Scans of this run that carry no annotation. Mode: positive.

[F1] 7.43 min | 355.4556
STRONG [> 25 %]: 267.160 / 288.918 / 305.105 / 207.166 / 323.231 / 294.966 / 322.098 / 282.126 / 234.057 / 281.101 / 314.022 / 179.149 / 189.018 / 140.917 / 225.184 / 250.900 / 313.161 / 100.077

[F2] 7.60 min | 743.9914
STRONG [> 25 %]: 374.302 / 392.312 | MEDIUM [5–25 %]: 375.304 / 376.314 / 393.312 / 336.321 / 337.333 / 352.320 | WEAK [≤ 5 %]: 210.182 / 142.158 / 143.157 / 262.176 / 353.322 / 338.332 / 377.314 / 319.297 / 198.181 / 211.187

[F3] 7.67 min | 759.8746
STRONG [> 25 %]: 392.312 / 393.316 / 262.178 | MEDIUM [5–25 %]: 757.497 / 226.952 / 394.319 / 391.884 / 389.226 / 393.117 / 374.306 / 388.313 / 528.304 / 238.952 / 611.784 / 662.798 / 389.315 / 466.538 / 220.167

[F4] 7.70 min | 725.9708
STRONG [> 25 %]: 374.302 / 375.304 | MEDIUM [5–25 %]: 376.307 | WEAK [≤ 5 %]: 289.225 / 243.089 / 335.738 / 393.309 / 336.336 / 262.172 / 337.095 / 425.506 / 158.019 / 288.914 / 375.141 / 408.345 / 263.172 / 355.279 / 613.128

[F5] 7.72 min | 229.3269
STRONG [> 25 %]: 103.072 / 211.167 / 191.177 / 175.148 / 117.089 / 95.083 / 153.125 / 97.102 / 118.917 / 133.072 / 135.113 | MEDIUM [5–25 %]: 145.124 / 185.151 / 209.189 / 145.928 / 139.111 / 131.106 / 167.136

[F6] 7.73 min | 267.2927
STRONG [> 25 %]: 229.213 / 211.203 | MEDIUM [5–25 %]: 247.224 / 109.103 / 103.076 | WEAK [≤ 5 %]: 257.202 / 123.115 / 159.139 / 191.177 / 215.970 / 137.143 / 229.067 / 254.868 / 97.096 / 194.979 / 193.191 / 230.213 / 125.010

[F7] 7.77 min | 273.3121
STRONG [> 25 %]: 230.216 / 212.204 / 247.228 | MEDIUM [5–25 %]: 248.229 / 271.165 / 109.100 / 211.202 / 231.218 / 229.219 / 265.170 / 165.087 / 271.320 / 114.136 / 215.239 / 195.059 / 225.240 / 188.174 / 97.063

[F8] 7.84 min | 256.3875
STRONG [> 25 %]: 246.013 / 203.179 / 231.061 / 202.989 / 183.099 / 107.081 / 251.127 / 106.060 / 254.077 / 112.027 / 158.955 / 151.107 / 212.199 / 234.821 / 254.243 / 173.128 / 236.122 / 133.085

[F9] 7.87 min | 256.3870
STRONG [> 25 %]: 52.932 / 158.933 / 121.101 / 217.091 / 167.970 / 133.099 / 173.110 / 233.056 / 210.978 / 101.945 / 234.952 / 139.114 / 187.143 / 214.912 / 254.245 / 225.136 / 179.960 / 163.147

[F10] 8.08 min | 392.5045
STRONG [> 25 %]: 262.177 / 374.300 / 221.169 / 267.169 | MEDIUM [5–25 %]: 250.183 / 313.175 / 192.133 / 375.308 / 236.158 / 390.271 / 269.112 / 290.211 / 285.171 / 322.916 / 195.137 / 233.175 / 267.271 / 291.205

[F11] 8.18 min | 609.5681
STRONG [> 25 %]: 549.249 / 477.224 / 550.256 / 531.238 / 504.212 / 503.234 / 336.922 / 535.221 / 325.273 / 591.261 / 226.954 / 446.897 / 536.282 / 606.357 / 487.212 / 448.215 / 607.367 / 515.244

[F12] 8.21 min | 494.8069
STRONG [> 25 %]: 270.307 / 311.186 / 492.376 / 126.965 / 226.955 / 362.933 / 383.153 / 413.087 / 455.312 / 346.212 / 395.821 / 417.147 / 194.998 / 411.128 / 456.216 / 412.113 / 455.358 / 492.875

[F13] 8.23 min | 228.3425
STRONG [> 25 %]: 210.219 / 117.039 / 194.134 / 204.935 / 211.165 / 152.955 / 175.142 / 221.141 / 132.959 / 135.065 / 205.132 / 141.956 / 151.147 / 92.869 / 182.951 / 105.931 / 128.959

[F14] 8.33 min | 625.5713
STRONG [> 25 %]: 539.261 / 466.240 / 523.233 / 451.212 / 521.248 / 538.255 / 493.256 / 566.260 / 519.235 / 503.239 / 537.256 / 315.102 / 424.904 / 452.231 / 314.152 / 432.508 / 477.260 / 465.227

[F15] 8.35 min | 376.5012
STRONG [> 25 %]: 374.306 / 374.255 / 107.966 / 305.105 / 239.251 / 156.099 / 305.369 / 147.079 / 279.216 / 292.153 / 331.333 / 336.073 / 346.209 / 254.144 / 198.997 / 297.153 / 90.982 / 311.200

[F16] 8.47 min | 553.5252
STRONG [> 25 %]: 365.041 / 506.975 / 303.894 / 158.961 / 226.949 / 264.264 / 475.296 / 374.202 / 350.309 / 352.898 / 479.787 / 538.659 / 288.925 / 397.177 / 401.838 / 472.908 / 550.430 / 537.501

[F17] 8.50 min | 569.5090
STRONG [> 25 %]: 362.921 / 226.949 / 98.022 / 226.838 / 528.855 / 111.147 / 150.007 / 288.942 / 508.213 / 288.916 / 319.191 / 452.968 / 171.062 / 143.042 / 303.308 / 481.214 / 566.578 / 158.959

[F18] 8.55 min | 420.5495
STRONG [> 25 %]: 249.204 / 278.205 / 402.332 / 250.209 / 264.195 / 206.151 / 290.208 | MEDIUM [5–25 %]: 403.332 / 220.130 / 220.169 / 291.249 / 181.093 / 136.069 / 192.134 / 265.197 / 418.024 / 123.023 / 311.260

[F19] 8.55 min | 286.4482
STRONG [> 25 %]: 268.300 / 220.937 / 199.995 / 257.193 / 178.229 / 284.296 / 119.082 / 284.219

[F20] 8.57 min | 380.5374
STRONG [> 25 %]: 238.215 / 142.157 / 363.325 / 240.231 | MEDIUM [5–25 %]: 254.209 / 128.143 / 156.174 / 224.201 / 223.164 / 254.237 / 95.086 / 128.102 / 239.218 / 223.204 / 237.182 / 201.170 / 323.227 / 178.091

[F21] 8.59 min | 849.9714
STRONG [> 25 %]: 226.948 / 420.336 / 684.331 / 304.924 / 499.141 / 463.312 / 492.893 / 747.288 / 655.967 / 427.120 / 464.276 / 603.245 / 158.966 / 90.977 / 458.357 / 475.360 / 278.202 / 463.406

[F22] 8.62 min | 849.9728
STRONG [> 25 %]: 226.951 / 494.574 / 522.604 / 691.425 / 807.985 / 781.801 / 449.203 / 846.025 / 770.929 / 362.927 / 573.156 / 762.713 / 846.673 / 848.029 / 353.953 / 355.217 / 848.447 / 803.993

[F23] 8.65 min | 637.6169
STRONG [> 25 %]: 581.244 / 337.023 / 393.084 / 525.184 / 147.115 / 582.249 / 355.221 / 295.112 / 526.176 / 227.048 / 226.950 | MEDIUM [5–25 %]: 73.053 / 450.156 / 469.129 / 339.289 / 149.126 / 257.266 / 597.008

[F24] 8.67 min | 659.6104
STRONG [> 25 %]: 340.291 / 339.285 / 340.336 | MEDIUM [5–25 %]: 311.070 / 177.120 / 239.088 / 226.949 / 400.089 / 401.890 / 528.845 / 121.099 / 639.143 / 341.299 / 263.133 / 605.178 / 292.082 / 615.388 / 515.495

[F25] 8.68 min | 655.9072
STRONG [> 25 %]: 339.286 | MEDIUM [5–25 %]: 340.288 / 637.312 | WEAK [≤ 5 %]: 335.261 / 341.296 / 441.234 / 315.151 / 393.086 / 290.957 / 612.415 / 188.084 / 347.084 / 280.974 / 492.253 / 154.106 / 235.127 / 430.809 / 576.270

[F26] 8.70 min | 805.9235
STRONG [> 25 %]: 226.949 / 382.823 / 723.393 / 567.439 / 606.785 / 765.303 / 185.156 / 356.188 / 738.790 / 754.672 / 221.073 / 679.972 / 399.238 / 473.276 / 669.393 / 182.059 / 312.870 / 353.178

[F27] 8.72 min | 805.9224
STRONG [> 25 %]: 228.955 / 757.435 / 668.193 / 737.633 / 595.073 / 725.165 / 451.283 / 242.925 / 517.141 / 263.146 / 565.842 / 803.490 / 363.290 / 277.135 / 484.790 / 502.870 / 802.379 / 387.031

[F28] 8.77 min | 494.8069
STRONG [> 25 %]: 226.947 / 220.934 / 165.006 / 270.317 / 453.896 / 493.208 / 219.196 / 288.923 / 137.063 / 240.262 / 133.081 / 207.109 / 174.979 / 427.874 / 290.028 / 322.231 / 169.043 / 247.114

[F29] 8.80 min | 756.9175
STRONG [> 25 %]: 185.154 / 186.152 / 158.966 / 264.953 / 750.262 / 217.024 / 689.506 / 226.951 / 288.921 / 546.831 / 739.520 / 171.111 / 220.931 / 406.229 / 552.878 / 603.613 / 731.405 / 258.035

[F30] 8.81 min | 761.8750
STRONG [> 25 %]: 759.499 / 226.945 | MEDIUM [5–25 %]: 741.486 / 492.880 / 682.995 / 370.673 / 354.181 / 554.873 / 263.123 / 754.967 / 398.113 / 585.395 / 620.630 / 494.348 / 311.081 / 403.171 / 186.157 / 269.105

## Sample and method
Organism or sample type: Cyanobacteria
MS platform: maXis
Preparation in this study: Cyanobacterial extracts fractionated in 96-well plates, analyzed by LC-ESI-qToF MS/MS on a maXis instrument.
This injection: method: LC-ESI-qToF MS/MS, maXis
Study: Cyanobacteria
MassIVE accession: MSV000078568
